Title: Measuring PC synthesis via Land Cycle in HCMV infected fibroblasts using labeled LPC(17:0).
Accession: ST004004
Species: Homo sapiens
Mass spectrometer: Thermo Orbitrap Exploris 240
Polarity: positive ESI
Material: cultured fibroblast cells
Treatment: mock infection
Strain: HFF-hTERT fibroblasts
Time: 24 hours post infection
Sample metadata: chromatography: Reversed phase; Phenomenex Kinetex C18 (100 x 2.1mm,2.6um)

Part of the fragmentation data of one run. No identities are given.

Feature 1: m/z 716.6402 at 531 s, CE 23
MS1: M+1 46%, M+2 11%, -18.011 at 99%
m/z 81.894|23 184.073|32 269.073|21 341.305|43 648.524|53 681.602|100.

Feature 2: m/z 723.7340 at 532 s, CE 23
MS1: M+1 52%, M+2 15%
m/z 124.853|47 139.824|50 148.844|58 184.073|80 202.065|100 604.597|63 664.458|63.

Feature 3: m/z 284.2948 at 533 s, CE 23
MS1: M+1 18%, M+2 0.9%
m/z 284.295|100.

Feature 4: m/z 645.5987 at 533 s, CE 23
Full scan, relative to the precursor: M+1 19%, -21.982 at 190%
m/z 208.067|1 427.366|1 454.395|1 456.404|1 645.598|100.

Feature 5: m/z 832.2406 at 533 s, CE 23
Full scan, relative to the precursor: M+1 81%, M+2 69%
m/z 184.073|19 221.084|11 239.095|15 281.051|11 299.062|29 355.070|100 359.028|9 415.037|12 429.089|16 503.107|9.

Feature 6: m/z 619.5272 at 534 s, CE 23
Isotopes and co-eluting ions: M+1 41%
m/z 619.528|100.

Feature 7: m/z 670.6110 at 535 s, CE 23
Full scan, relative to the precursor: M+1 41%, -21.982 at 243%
m/z 670.610|100.

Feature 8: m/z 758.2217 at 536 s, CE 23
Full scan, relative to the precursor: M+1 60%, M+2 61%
m/z 102.128|15 184.073|100 239.095|17 281.051|28 299.062|67 355.070|32 359.028|22 415.036|29 429.089|36 503.108|40.

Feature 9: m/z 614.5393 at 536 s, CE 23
m/z 264.269|61 265.272|87 266.276|41 313.272|33 327.289|100 341.305|20 397.331|25 425.362|77 453.394|40 579.533|100.

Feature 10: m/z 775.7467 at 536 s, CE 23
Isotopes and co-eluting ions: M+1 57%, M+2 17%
m/z 102.128|61 184.073|100 185.077|13 591.534|18 634.622|10 755.522|6.

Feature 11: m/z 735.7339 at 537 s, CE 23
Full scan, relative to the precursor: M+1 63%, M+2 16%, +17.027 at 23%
m/z 111.092|9 111.235|12 116.417|9 118.200|9 130.809|9 142.788|11 184.073|100 191.395|9 438.547|10.

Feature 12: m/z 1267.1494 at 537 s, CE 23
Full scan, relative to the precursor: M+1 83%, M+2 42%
m/z 670.610|100 671.615|6.

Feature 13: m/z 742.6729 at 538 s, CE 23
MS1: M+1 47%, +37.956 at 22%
m/z 83.043|11 102.128|100 281.111|9 303.935|10 418.987|10 677.461|12 685.514|11 722.120|10.

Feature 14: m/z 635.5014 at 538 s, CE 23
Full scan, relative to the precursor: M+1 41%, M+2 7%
m/z 76.998|17 242.169|13 323.227|14 341.238|18 365.395|14 367.336|17 635.495|100.

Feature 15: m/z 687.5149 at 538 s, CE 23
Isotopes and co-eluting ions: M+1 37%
m/z 90.977|6 264.269|5 355.070|6 357.068|6 430.089|9 431.089|13 432.087|14 619.527|100 620.529|6 687.513|34.

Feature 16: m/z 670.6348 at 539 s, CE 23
m/z 102.128|100 481.425|62 509.456|51.

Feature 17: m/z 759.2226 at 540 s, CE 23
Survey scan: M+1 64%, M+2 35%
m/z 184.073|100 281.051|11 299.062|33 300.062|19 356.071|10 415.037|13 429.088|11 430.089|15 503.109|11 504.108|13.

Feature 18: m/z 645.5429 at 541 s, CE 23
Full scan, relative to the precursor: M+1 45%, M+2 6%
m/z 645.542|100.

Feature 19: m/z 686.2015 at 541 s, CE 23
m/z 355.070|33 356.070|18 357.067|39 359.030|24 360.029|19 361.028|25 429.089|52 430.089|33 431.086|100 686.200|15.

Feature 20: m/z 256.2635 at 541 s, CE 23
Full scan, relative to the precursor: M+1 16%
m/z 256.186|1 256.263|100.

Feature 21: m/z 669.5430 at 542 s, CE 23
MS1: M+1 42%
m/z 312.298|1 453.393|1 481.426|1 520.571|1 554.662|1 633.636|1 650.649|1 651.647|7 658.233|1 669.542|100.

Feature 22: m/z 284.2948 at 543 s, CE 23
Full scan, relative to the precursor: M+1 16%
m/z 284.295|100.

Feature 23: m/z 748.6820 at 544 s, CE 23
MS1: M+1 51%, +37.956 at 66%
m/z 85.102|4 102.128|8 184.073|100 303.969|4 486.067|4 563.502|6.

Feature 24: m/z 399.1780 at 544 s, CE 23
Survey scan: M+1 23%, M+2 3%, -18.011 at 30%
m/z 71.025|1 96.108|1 116.107|1 134.117|2 380.352|1 381.355|1 399.178|100.

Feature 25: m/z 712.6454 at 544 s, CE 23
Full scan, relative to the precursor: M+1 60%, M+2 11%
m/z 88.112|82 103.999|49 141.094|53 406.183|55 712.639|100.

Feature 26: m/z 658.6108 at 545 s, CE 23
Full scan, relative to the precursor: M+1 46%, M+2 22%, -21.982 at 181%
m/z 262.253|1 658.610|100.

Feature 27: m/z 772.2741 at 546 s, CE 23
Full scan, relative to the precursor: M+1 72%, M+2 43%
m/z 149.045|10 167.056|11 184.073|100 221.084|44 225.043|21 239.095|61 295.103|63 299.062|20 355.070|8 369.122|58.

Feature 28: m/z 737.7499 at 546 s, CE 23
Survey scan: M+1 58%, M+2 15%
m/z 106.057|46 184.073|100 205.807|42 532.145|48 652.371|54 713.357|44.

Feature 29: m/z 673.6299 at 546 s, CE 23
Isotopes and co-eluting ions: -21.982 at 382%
m/z 89.884|1 262.250|1 315.269|1 341.306|1 371.796|1 532.359|1 673.631|100.

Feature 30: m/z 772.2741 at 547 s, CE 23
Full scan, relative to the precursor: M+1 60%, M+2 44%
m/z 184.073|100 221.084|24 225.043|14 239.095|27 240.096|6 295.103|20 296.104|19 299.062|8 369.122|15 370.123|12.

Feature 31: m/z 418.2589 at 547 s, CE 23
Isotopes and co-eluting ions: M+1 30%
m/z 198.181|100 235.983|75.

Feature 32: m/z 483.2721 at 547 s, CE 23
m/z 70.017|84 98.905|69 117.036|78 143.912|82 177.111|87 209.118|97 292.888|88 388.189|80 399.177|100 467.355|98.

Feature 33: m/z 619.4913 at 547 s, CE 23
m/z 250.253|22 251.256|11 264.269|100 265.272|55 278.284|8 282.279|15 283.282|8 589.610|9 601.610|20 619.484|88.

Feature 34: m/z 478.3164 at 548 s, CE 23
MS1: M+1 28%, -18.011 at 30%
m/z 79.092|94 114.935|88 184.939|92 202.901|97 208.873|92 282.928|100 356.802|92 360.797|94.

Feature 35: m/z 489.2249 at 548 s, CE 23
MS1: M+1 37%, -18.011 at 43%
m/z 111.984|2 144.011|1 177.135|1 247.297|1 287.309|2 351.229|2 377.188|3 433.251|3 436.109|1 489.225|100.

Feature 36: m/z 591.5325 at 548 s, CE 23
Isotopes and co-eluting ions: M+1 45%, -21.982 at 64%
m/z 511.711|1 591.532|100.

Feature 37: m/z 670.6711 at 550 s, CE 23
m/z 102.128|74 243.843|10 369.300|31 397.331|29 425.362|40 453.391|40 460.552|9 481.425|82 507.032|9 509.456|100.

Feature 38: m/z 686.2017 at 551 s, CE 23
m/z 239.095|16 355.070|40 356.070|17 357.067|35 359.029|17 361.026|25 429.089|57 430.089|40 431.087|100 587.502|16.

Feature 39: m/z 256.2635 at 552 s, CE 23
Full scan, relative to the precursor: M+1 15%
m/z 256.263|100.

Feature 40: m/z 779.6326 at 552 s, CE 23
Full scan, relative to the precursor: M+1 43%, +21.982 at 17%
m/z 184.073|100 779.632|27.

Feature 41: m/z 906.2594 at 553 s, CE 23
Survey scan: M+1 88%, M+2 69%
m/z 221.084|18 239.095|21 283.263|26 295.103|12 299.062|29 311.294|20 355.070|88 359.028|32 415.036|14 429.088|100.

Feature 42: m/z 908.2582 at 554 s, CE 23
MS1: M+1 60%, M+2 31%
m/z 239.095|41 283.263|53 299.062|37 311.294|36 355.070|100 356.070|46 357.067|64 429.088|94 430.089|60 431.087|81.

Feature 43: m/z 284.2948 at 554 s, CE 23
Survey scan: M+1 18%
m/z 284.295|100.

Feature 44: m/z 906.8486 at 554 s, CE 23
m/z 221.084|26 283.263|29 299.062|33 311.295|22 355.070|100 356.070|25 359.028|31 429.089|100 430.089|27 906.848|91.

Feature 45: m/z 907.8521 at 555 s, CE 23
m/z 221.084|31 239.095|28 299.062|32 355.070|93 356.070|51 359.029|30 429.089|83 430.089|60 431.087|35 907.852|100.

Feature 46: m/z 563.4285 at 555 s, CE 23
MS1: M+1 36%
m/z 140.928|1 563.428|100.

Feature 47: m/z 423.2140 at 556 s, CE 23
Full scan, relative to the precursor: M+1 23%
m/z 89.060|3 116.870|2 133.086|2 258.942|2 329.749|2 423.214|100.

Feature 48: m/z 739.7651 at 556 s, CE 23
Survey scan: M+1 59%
m/z 184.074|100 240.056|60 422.230|56.

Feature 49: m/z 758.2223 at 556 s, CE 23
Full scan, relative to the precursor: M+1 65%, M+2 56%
m/z 184.073|80 221.085|18 239.095|28 281.051|29 299.062|100 355.070|45 359.028|35 415.037|52 429.089|53 503.107|68.

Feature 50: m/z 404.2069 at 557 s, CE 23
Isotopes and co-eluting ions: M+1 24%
m/z 111.849|73 138.096|83 145.164|77 171.993|79 212.946|70 251.254|97 303.968|83 404.208|100.

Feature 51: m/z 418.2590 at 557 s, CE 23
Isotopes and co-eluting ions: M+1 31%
m/z 58.518|86 71.371|99 91.023|81 105.901|100 277.427|96.

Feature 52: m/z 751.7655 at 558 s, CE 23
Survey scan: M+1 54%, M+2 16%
m/z 88.112|29 184.073|100 209.117|15 264.269|12 282.235|9 304.988|8 411.419|8 632.636|27 637.198|9 734.902|9.

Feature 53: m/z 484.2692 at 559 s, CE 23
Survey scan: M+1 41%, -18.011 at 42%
m/z 89.060|9 94.005|9 113.027|11 133.086|15 324.324|8 399.179|17 467.357|15 484.276|100.

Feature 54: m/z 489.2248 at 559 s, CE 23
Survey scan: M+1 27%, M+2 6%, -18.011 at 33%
m/z 58.063|1 147.042|2 202.089|3 331.780|2 377.189|2 390.434|2 391.251|2 418.996|2 433.252|3 489.226|100.

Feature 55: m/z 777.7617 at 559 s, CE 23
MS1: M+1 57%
m/z 85.101|5 102.128|100 118.115|5 184.073|39 592.536|20 632.096|5.

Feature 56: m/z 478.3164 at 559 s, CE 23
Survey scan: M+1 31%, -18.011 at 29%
m/z 72.974|93 75.926|81 86.998|79 111.990|88 131.158|88 148.860|82 208.197|100 415.253|90 455.049|95.

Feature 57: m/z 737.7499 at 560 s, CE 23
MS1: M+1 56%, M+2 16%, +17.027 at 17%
m/z 84.557|69 100.797|64 122.675|62 150.436|70 184.074|100 188.290|67 230.049|67 266.536|67.

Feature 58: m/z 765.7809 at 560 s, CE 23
m/z 102.128|30 103.131|6 184.073|100 202.066|4 664.459|8.

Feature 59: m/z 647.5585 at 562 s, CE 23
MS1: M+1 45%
m/z 363.287|1 647.560|100.

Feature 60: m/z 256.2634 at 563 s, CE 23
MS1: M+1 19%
m/z 256.263|100.

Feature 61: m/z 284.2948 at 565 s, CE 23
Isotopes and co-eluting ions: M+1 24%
m/z 284.295|100.

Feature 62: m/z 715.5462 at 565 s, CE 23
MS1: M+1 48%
m/z 90.977|5 647.558|100 715.546|24.

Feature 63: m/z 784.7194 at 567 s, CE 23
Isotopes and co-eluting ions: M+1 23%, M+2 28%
m/z 102.128|100 156.841|5 166.129|5 184.073|30 207.999|20 272.300|5 405.218|7 461.764|7 648.562|8 716.538|7.

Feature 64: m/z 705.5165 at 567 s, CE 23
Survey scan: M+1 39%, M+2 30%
m/z 80.948|100 184.073|10 647.559|40 648.561|5.

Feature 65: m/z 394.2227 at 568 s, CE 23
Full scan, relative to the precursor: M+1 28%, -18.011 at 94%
m/z 53.043|68 66.961|61 88.046|67 107.934|60 209.117|100 287.761|66 385.134|70.

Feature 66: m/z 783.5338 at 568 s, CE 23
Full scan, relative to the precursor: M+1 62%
m/z 102.128|97 115.117|25 130.081|23 149.945|24 184.074|50 443.224|35 560.444|26 647.558|100 683.326|26 715.535|55.

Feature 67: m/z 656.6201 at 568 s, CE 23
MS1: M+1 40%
m/z 100.014|25 121.960|28 145.064|26 159.900|25 323.841|27 383.315|100 411.348|37 439.379|99 479.679|25 638.666|35.

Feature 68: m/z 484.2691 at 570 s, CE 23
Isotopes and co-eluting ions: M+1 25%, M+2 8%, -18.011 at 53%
m/z 107.967|10 133.086|16 157.155|7 213.056|7 252.916|9 399.179|11 467.358|14 484.275|100.

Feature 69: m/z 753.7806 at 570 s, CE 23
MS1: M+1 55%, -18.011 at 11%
m/z 102.128|54 184.073|100 190.987|12 241.923|12 360.670|13.

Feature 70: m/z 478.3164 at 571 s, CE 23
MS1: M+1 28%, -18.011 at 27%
m/z 53.855|87 57.226|89 58.474|88 72.982|82 84.236|94 106.345|87 141.329|100 169.453|88 180.548|88.

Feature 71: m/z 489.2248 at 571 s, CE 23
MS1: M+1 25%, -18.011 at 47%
m/z 82.940|1 101.001|1 109.140|1 182.035|1 195.091|1 228.231|1 377.189|2 400.984|2 481.406|1 489.225|100.

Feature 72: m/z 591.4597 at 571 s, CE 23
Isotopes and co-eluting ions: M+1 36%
m/z 211.803|1 591.459|100.

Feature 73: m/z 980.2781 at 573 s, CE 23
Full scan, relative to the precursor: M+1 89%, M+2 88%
m/z 221.084|41 239.095|45 281.051|37 299.062|93 300.062|39 355.070|95 356.070|57 359.028|36 429.089|100 430.089|53.

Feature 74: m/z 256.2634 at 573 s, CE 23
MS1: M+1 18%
m/z 256.263|100.

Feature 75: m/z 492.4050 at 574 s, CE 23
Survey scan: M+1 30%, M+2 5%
m/z 87.932|73 96.029|72 114.081|83 232.095|85 257.226|79 300.290|78 456.398|100.

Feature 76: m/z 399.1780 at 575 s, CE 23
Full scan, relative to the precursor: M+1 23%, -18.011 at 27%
m/z 60.934|71 104.941|78 135.111|72 148.882|88 273.084|93 284.319|95 330.104|88 399.175|100.

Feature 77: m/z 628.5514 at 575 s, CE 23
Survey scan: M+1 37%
m/z 128.897|28 156.878|25 177.113|29 264.269|100 278.284|63 534.827|31 540.775|27 550.796|32 587.802|26.

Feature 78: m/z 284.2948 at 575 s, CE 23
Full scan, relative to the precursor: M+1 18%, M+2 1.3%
m/z 284.295|100.

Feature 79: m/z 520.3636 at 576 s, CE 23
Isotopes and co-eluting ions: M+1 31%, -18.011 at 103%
m/z 55.544|88 59.459|81 59.886|84 85.223|100 103.610|88 110.207|96 114.194|75 222.411|90.

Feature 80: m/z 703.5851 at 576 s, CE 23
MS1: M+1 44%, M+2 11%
m/z 98.114|1 129.149|1 184.073|3 288.742|1 703.584|100.

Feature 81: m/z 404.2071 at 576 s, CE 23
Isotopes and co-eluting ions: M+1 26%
m/z 50.665|89 82.748|85 99.621|82 117.442|90 178.429|88 197.842|86 237.439|100.

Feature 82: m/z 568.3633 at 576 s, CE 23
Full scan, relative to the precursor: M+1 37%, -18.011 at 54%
m/z 64.687|60 105.732|53 134.343|61 134.350|64 138.604|56 185.211|77 280.471|66 483.272|100.

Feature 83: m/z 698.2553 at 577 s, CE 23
m/z 102.128|14 221.084|5 239.096|5 295.103|6 397.331|32 425.362|35 453.394|32 481.425|45 509.456|100 537.488|59.

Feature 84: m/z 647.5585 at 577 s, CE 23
m/z 124.922|46 147.995|51 186.803|41 264.269|72 278.283|70 441.292|100.

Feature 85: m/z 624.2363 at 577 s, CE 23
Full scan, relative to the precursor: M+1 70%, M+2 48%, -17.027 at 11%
m/z 150.921|66 239.095|70 295.103|100 313.111|67 322.808|66 390.774|70 407.215|72 519.352|66.

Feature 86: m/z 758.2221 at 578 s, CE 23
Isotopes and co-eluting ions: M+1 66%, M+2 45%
m/z 184.073|46 221.085|16 239.095|19 281.051|38 299.062|100 355.070|43 359.028|34 415.037|43 429.089|63 503.107|66.

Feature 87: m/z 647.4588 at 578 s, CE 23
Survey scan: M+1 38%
m/z 264.269|1 441.291|1 647.459|100.

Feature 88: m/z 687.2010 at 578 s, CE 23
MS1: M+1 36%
m/z 202.089|36 355.070|34 356.072|32 357.067|31 358.068|35 361.028|33 429.088|22 430.089|64 431.085|86 432.086|100.

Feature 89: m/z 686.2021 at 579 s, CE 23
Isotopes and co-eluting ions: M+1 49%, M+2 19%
m/z 239.095|16 355.069|40 356.070|15 357.068|28 359.029|23 361.027|24 429.089|35 430.089|44 431.086|100 686.201|20.

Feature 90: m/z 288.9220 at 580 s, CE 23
m/z 68.005|35 90.977|77 134.176|35 220.935|100 243.262|45 277.052|38.

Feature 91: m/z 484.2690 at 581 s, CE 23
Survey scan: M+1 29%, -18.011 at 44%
m/z 64.908|9 73.962|8 89.060|15 133.086|13 348.189|7 367.098|8 386.944|9 399.177|14 467.356|12 484.275|100.

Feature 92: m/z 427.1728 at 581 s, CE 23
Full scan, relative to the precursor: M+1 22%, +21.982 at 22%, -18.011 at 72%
m/z 51.988|3 54.021|3 207.904|3 229.111|3 295.158|4 427.173|100.

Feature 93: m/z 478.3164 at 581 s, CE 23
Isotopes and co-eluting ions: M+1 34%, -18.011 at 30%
m/z 66.969|96 105.924|94 253.743|91 307.832|100.

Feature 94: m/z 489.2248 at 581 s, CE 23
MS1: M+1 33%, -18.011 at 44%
m/z 69.061|1 165.186|1 184.805|2 212.778|1 368.904|1 377.189|1 418.995|3 433.250|2 470.313|1 489.225|100.

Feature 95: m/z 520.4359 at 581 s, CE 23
m/z 257.936|100 298.180|98 343.670|93 377.904|96.

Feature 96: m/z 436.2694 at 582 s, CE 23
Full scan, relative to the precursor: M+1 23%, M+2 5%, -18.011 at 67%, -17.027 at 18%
m/z 60.907|87 176.993|85 191.975|82 247.145|96 361.362|100.

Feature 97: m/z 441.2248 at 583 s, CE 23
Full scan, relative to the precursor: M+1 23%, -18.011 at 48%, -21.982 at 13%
m/z 120.889|1 234.148|1 302.212|1 367.925|1 441.224|100.

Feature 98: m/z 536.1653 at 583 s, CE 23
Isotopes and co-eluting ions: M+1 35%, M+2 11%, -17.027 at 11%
m/z 92.985|22 96.119|22 149.045|21 198.052|22 281.052|34 299.062|100 359.027|29 364.123|24 415.037|35 503.107|27.

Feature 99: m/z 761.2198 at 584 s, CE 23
m/z 184.073|100 299.062|5.

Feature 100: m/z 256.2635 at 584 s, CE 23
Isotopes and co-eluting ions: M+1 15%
m/z 256.263|100.
